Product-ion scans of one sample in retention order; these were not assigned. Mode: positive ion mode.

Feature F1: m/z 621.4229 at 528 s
"mass/charge","Intensity"
"303.3257","23"
"296.7580","12"
"278.7708","14"
"185.1591","124"
"183.1624","467"
"147.1862","85"
"74.0971","999"

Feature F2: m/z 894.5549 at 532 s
"mass/charge","Intensity"
"533.3730","63"
"474.8576","55"
"405.2895","57"
"403.2901","232"
"401.2936","144"
"292.2271","86"
"246.9219","47"
"224.2086","77"
"207.8073","55"
"185.1590","237"
"183.1624","999"
"147.1853","144"
"74.0971","953"
"64.0944","51"

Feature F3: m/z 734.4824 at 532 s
"mass/charge","Intensity"
"456.9940","26"
"405.2927","31"
"367.2015","27"
"303.3186","60"
"299.3032","22"
"294.2249","36"
"216.9866","40"
"216.9612","193"
"185.1595","440"
"183.1623","513"
"147.1853","166"
"114.9644","26"
"112.0453","24"
"74.0970","999"
"61.0298","28"
"57.0707","25"

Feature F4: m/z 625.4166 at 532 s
"mass/charge","Intensity"
"568.6197","50"
"185.1591","360"
"183.1621","246"
"147.1857","127"
"121.0863","46"
"115.8968","43"
"82.9162","55"
"74.0970","999"

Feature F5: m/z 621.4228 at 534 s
"mass/charge","Intensity"
"303.3185","19"
"185.1594","130"
"183.1623","537"
"147.1854","109"
"115.0017","12"
"75.1000","11"
"74.0970","999"
"57.0705","10"
"51.9421","10"

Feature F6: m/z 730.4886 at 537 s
"mass/charge","Intensity"
"567.1900","11"
"403.2931","17"
"401.2938","31"
"303.3189","11"
"294.2248","22"
"292.2281","43"
"220.1263","40"
"185.1594","176"
"183.1623","814"
"147.1857","116"
"74.0971","999"
"57.0707","22"

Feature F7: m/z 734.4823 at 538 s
"mass/charge","Intensity"
"447.3615","24"
"347.6974","29"
"303.3209","36"
"217.9555","157"
"185.1590","473"
"184.1657","32"
"183.1620","526"
"172.9179","25"
"147.1855","127"
"117.0817","25"
"74.0970","999"

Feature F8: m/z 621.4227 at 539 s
"mass/charge","Intensity"
"224.9917","20"
"185.1594","139"
"183.1623","583"
"147.1857","102"
"74.0970","999"

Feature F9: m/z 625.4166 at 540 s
"mass/charge","Intensity"
"486.4865","52"
"415.8049","40"
"398.1482","39"
"375.0350","38"
"364.7363","42"
"296.8718","36"
"246.2498","45"
"246.2168","37"
"185.1598","325"
"183.1626","209"
"147.1854","78"
"75.1007","34"
"74.0970","999"

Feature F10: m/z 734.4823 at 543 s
"mass/charge","Intensity"
"294.2234","44"
"224.1995","47"
"222.2463","36"
"185.1591","406"
"183.1624","514"
"147.1865","130"
"74.0971","999"

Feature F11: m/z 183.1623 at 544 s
"mass/charge","Intensity"
"177.9569","29"
"168.0928","32"
"159.9690","118"
"155.9743","77"
"155.0848","20"
"154.9895","26"
"148.9762","22"
"141.9586","64"
"132.9586","21"
"131.9744","227"
"123.1173","22"
"123.0807","21"
"113.9640","450"
"105.0339","999"
"102.9483","22"
"98.9844","56"
"97.9689","44"
"95.0856","25"
"95.0492","20"
"90.9481","63"
"81.0703","33"
"74.0970","806"
"72.9377","142"
"69.0701","28"
"67.0548","23"
"57.0706","100"
"56.9428","60"
"55.0551","22"

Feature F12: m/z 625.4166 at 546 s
"mass/charge","Intensity"
"436.6776","51"
"185.1597","295"
"183.1619","203"
"147.1853","106"
"75.1000","40"
"74.0970","999"

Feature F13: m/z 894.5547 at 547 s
"mass/charge","Intensity"
"403.2896","204"
"401.2918","105"
"303.3473","74"
"303.3100","90"
"200.9664","45"
"190.0862","48"
"185.1594","301"
"183.1623","999"
"147.1851","137"
"134.0958","117"
"111.0832","45"
"84.0813","49"
"74.0971","779"

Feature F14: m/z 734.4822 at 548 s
"mass/charge","Intensity"
"621.5113","28"
"498.2096","29"
"452.4606","21"
"405.2900","26"
"352.0643","25"
"296.2206","28"
"294.2246","55"
"262.3286","22"
"223.1595","46"
"185.1594","449"
"184.1657","55"
"183.1621","486"
"147.1853","105"
"75.1000","21"
"74.0970","999"
"70.9282","19"

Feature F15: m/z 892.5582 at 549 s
"mass/charge","Intensity"
"733.2370","57"
"403.2896","109"
"401.2950","220"
"292.2283","88"
"219.9639","100"
"185.1595","139"
"183.1625","999"
"147.1855","164"
"74.0970","619"

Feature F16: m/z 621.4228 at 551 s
"mass/charge","Intensity"
"312.3651","16"
"307.9863","12"
"278.0247","13"
"195.7894","13"
"185.1590","137"
"183.1623","631"
"147.1856","118"
"74.0970","999"
"67.9475","12"
"57.0705","14"

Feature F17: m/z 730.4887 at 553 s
"mass/charge","Intensity"
"403.2900","26"
"401.2943","29"
"303.3455","14"
"303.3141","15"
"294.2258","32"
"292.2289","58"
"216.9839","53"
"216.9573","35"
"185.1590","168"
"183.1622","906"
"147.1857","134"
"109.0606","11"
"74.0970","999"
"57.0707","18"

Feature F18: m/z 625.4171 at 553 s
"mass/charge","Intensity"
"573.9985","49"
"343.2389","48"
"316.2581","43"
"223.0630","117"
"185.1595","401"
"183.1623","275"
"170.0797","42"
"147.1856","116"
"122.1317","38"
"107.0866","42"
"74.0970","999"

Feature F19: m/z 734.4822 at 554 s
"mass/charge","Intensity"
"505.0758","26"
"303.3311","33"
"185.1592","532"
"184.1660","45"
"183.1622","564"
"147.1855","144"
"74.0970","999"

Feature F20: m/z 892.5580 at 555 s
"mass/charge","Intensity"
"513.9031","54"
"403.2898","122"
"401.2935","190"
"310.0400","50"
"292.2273","53"
"185.1597","109"
"183.1624","999"
"169.8708","58"
"147.1855","128"
"76.9378","44"
"74.0971","781"

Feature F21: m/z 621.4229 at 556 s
"mass/charge","Intensity"
"543.0338","12"
"501.5425","12"
"250.8618","13"
"185.1591","126"
"184.1649","10"
"183.1624","507"
"160.1207","12"
"147.1857","102"
"124.8845","11"
"74.0970","999"
"70.9486","11"
"57.0706","18"

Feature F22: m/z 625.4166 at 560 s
"mass/charge","Intensity"
"185.1596","308"
"183.1620","222"
"147.1852","86"
"120.8992","49"
"74.0970","999"
"62.0114","48"

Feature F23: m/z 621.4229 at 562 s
"mass/charge","Intensity"
"442.5366","12"
"185.1596","122"
"184.1655","12"
"183.1622","541"
"152.1598","11"
"147.1857","107"
"98.9480","13"
"74.0970","999"

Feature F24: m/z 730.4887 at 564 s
"mass/charge","Intensity"
"403.2902","14"
"401.2926","17"
"294.2245","23"
"292.2292","45"
"222.2292","27"
"185.1591","165"
"183.1622","850"
"147.1857","143"
"74.0970","999"
"57.0705","14"

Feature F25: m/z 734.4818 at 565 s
"mass/charge","Intensity"
"405.2877","42"
"303.3351","55"
"294.2266","48"
"226.0553","24"
"217.2128","60"
"217.1867","148"
"216.9214","25"
"185.1592","511"
"184.1648","34"
"183.1623","539"
"147.1853","134"
"75.1004","25"
"74.0970","999"

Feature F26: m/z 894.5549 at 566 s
"mass/charge","Intensity"
"745.6548","52"
"403.2905","274"
"401.2934","126"
"338.9350","63"
"294.2231","75"
"292.2278","100"
"283.2935","47"
"193.0340","45"
"185.1591","350"
"183.1622","999"
"147.1854","201"
"75.1003","57"
"74.0970","750"

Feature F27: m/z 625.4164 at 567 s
"mass/charge","Intensity"
"194.1692","47"
"185.1592","323"
"183.1626","189"
"147.1858","99"
"115.8846","44"
"75.9391","38"
"75.1003","67"
"74.0970","999"

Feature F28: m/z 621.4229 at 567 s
"mass/charge","Intensity"
"538.5135","13"
"294.2204","13"
"221.0007","27"
"220.9780","20"
"185.1595","146"
"183.1622","594"
"147.1857","110"
"103.0545","12"
"91.8672","11"
"74.0970","999"
"57.0705","15"

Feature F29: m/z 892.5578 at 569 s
"mass/charge","Intensity"
"750.6964","56"
"536.3167","62"
"403.2900","139"
"401.2940","203"
"325.1833","50"
"185.1590","78"
"183.1621","999"
"172.8033","57"
"147.1855","138"
"86.8706","50"
"74.0969","702"

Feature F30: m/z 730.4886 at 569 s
"mass/charge","Intensity"
"650.4537","10"
"403.2903","23"
"401.2961","21"
"294.2266","16"
"292.2286","41"
"185.1593","162"
"184.1656","17"
"183.1623","872"
"147.1858","146"
"74.0970","999"
"59.0498","12"

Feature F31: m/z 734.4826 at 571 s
"mass/charge","Intensity"
"478.7135","28"
"419.4397","32"
"403.2898","33"
"324.1846","27"
"303.3250","28"
"294.2254","31"
"283.2324","26"
"220.8242","99"
"185.1593","483"
"183.1622","542"
"147.1858","137"
"74.0970","999"
"57.0705","32"

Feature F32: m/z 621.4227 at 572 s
"mass/charge","Intensity"
"527.6793","15"
"351.1771","13"
"345.7480","15"
"220.9945","50"
"185.1591","126"
"183.9339","12"
"183.1623","566"
"147.1856","107"
"74.0970","999"
"57.0706","21"

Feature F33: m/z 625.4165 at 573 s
"mass/charge","Intensity"
"406.8787","46"
"276.8568","44"
"185.1594","360"
"183.1630","198"
"165.0798","56"
"147.1854","103"
"74.0971","999"

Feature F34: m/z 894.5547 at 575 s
"mass/charge","Intensity"
"405.2840","79"
"403.2917","231"
"401.2922","153"
"382.8185","53"
"281.8964","51"
"185.1591","333"
"183.1623","999"
"147.1855","174"
"74.0970","816"

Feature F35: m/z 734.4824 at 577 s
"mass/charge","Intensity"
"476.5685","21"
"294.2255","31"
"283.1212","24"
"223.8614","42"
"185.1593","432"
"184.1669","50"
"183.1623","485"
"147.1858","140"
"75.1001","33"
"74.0970","999"

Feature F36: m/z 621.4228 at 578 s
"mass/charge","Intensity"
"450.1904","22"
"384.8112","14"
"261.2630","13"
"185.1593","125"
"183.1623","475"
"147.1855","91"
"125.8515","14"
"121.8684","11"
"74.0970","999"
"63.9350","11"

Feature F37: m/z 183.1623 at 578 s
"mass/charge","Intensity"
"177.9566","51"
"168.0936","44"
"159.9691","193"
"155.9746","101"
"155.0854","48"
"154.9907","35"
"148.9767","27"
"141.9585","68"
"137.0021","77"
"136.0006","29"
"132.9581","31"
"131.9743","281"
"123.0796","23"
"118.9920","64"
"118.9677","52"
"113.9640","589"
"105.0337","60"
"104.0625","31"
"102.9484","40"
"97.9690","47"
"95.0862","34"
"90.9483","93"
"81.0704","22"
"74.0970","999"
"72.9378","178"
"69.0705","22"
"57.0706","113"
"56.9430","87"

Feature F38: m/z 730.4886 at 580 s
"mass/charge","Intensity"
"591.5028","12"
"517.8354","10"
"403.2900","24"
"401.2921","20"
"303.3340","15"
"294.2239","27"
"292.2281","48"
"185.1592","176"
"183.1623","858"
"147.1856","135"
"74.0970","999"
"57.0704","15"

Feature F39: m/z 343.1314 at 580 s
"mass/charge","Intensity"
"343.1313","999"
"189.0912","62"
"152.8941","50"
"133.8962","51"
"131.0494","76"
"95.0860","79"
"81.9995","56"
"75.1000","59"
"74.0968","180"
"57.0704","86"
"52.9814","49"

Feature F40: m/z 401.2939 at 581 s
"mass/charge","Intensity"
"343.1317","117"
"343.0932","12"
"324.1369","16"
"303.3372","48"
"290.8916","14"
"183.1622","103"
"147.1852","36"
"121.0653","17"
"107.0858","19"
"84.0783","14"
"80.9481","25"
"74.0970","999"
"57.0705","41"

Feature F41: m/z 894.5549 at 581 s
"mass/charge","Intensity"
"714.0143","51"
"484.4767","53"
"405.2912","63"
"403.2922","281"
"401.2938","150"
"360.4059","59"
"303.3224","73"
"292.2289","98"
"218.0671","182"
"218.0414","161"
"185.1590","280"
"183.1624","946"
"177.8366","53"
"147.1847","119"
"117.9805","48"
"117.9709","45"
"77.1105","46"
"74.0971","999"

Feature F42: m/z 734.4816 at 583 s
"mass/charge","Intensity"
"303.3394","32"
"303.3052","34"
"294.9201","29"
"294.2243","36"
"220.7434","25"
"185.1592","504"
"183.1624","491"
"147.1852","140"
"74.0970","999"
"66.0754","26"

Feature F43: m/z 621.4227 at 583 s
"mass/charge","Intensity"
"225.2784","24"
"185.1593","145"
"183.1623","627"
"147.1855","119"
"133.1009","14"
"86.0093","13"
"74.0970","999"
"57.0706","27"

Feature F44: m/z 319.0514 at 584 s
"mass/charge","Intensity"
"319.0513","999"
"314.9643","64"
"259.1361","68"
"239.1098","61"
"237.1274","95"
"223.2081","57"
"223.1106","81"
"222.1677","164"
"195.0789","82"
"173.1335","65"
"118.9298","59"
"97.0650","66"
"95.0857","118"
"81.0703","57"
"65.0641","62"
"57.0705","65"

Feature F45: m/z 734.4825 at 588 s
"mass/charge","Intensity"
"220.9350","104"
"214.1560","24"
"185.1593","445"
"183.1623","427"
"148.0865","26"
"147.1849","99"
"75.1003","37"
"74.0970","999"

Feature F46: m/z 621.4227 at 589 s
"mass/charge","Intensity"
"621.4156","29"
"558.6613","12"
"267.7143","11"
"225.2819","20"
"185.1594","148"
"183.1623","509"
"147.1853","109"
"75.1004","19"
"74.0970","999"
"57.0706","19"

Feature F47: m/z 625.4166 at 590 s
"mass/charge","Intensity"
"501.6915","44"
"303.3270","57"
"235.8957","48"
"185.1593","276"
"183.1614","184"
"147.1854","83"
"128.1278","45"
"106.8693","43"
"81.9104","48"
"74.0970","999"

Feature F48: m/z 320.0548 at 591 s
"mass/charge","Intensity"
"320.0551","999"
"304.3428","65"
"274.1884","74"
"216.9907","67"
"191.0004","57"
"116.1247","65"

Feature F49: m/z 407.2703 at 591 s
"mass/charge","Intensity"
"407.2715","999"
"241.0359","48"
"153.8439","46"
"139.1470","51"
"89.9350","45"
"74.0968","213"
"57.0706","55"

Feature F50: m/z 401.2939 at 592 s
"mass/charge","Intensity"
"350.1759","16"
"343.1314","227"
"337.7607","19"
"282.1147","14"
"212.1408","16"
"183.1624","133"
"147.1855","35"
"80.9481","52"
"74.0970","999"
"59.9554","14"
"57.0706","32"

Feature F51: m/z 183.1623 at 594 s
"mass/charge","Intensity"
"177.9563","46"
"168.0934","33"
"159.9691","286"
"155.9751","92"
"155.0854","55"
"154.9906","52"
"148.9772","77"
"141.9581","117"
"137.0021","77"
"136.0018","38"
"132.9588","31"
"131.9743","460"
"130.9662","38"
"118.9917","67"
"118.9673","91"
"118.9423","27"
"117.9904","25"
"113.9639","999"
"105.0338","34"
"102.9480","30"
"98.9849","43"
"97.9692","94"
"95.0857","44"
"90.9481","153"
"74.0970","785"
"72.9377","342"
"57.0705","73"
"56.9429","133"

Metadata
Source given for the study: environmental samples
Acquired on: Q Exactive
Method: LC-MS/MS positive mode, Q Exactive
Setting: CTD cast seawater
Material: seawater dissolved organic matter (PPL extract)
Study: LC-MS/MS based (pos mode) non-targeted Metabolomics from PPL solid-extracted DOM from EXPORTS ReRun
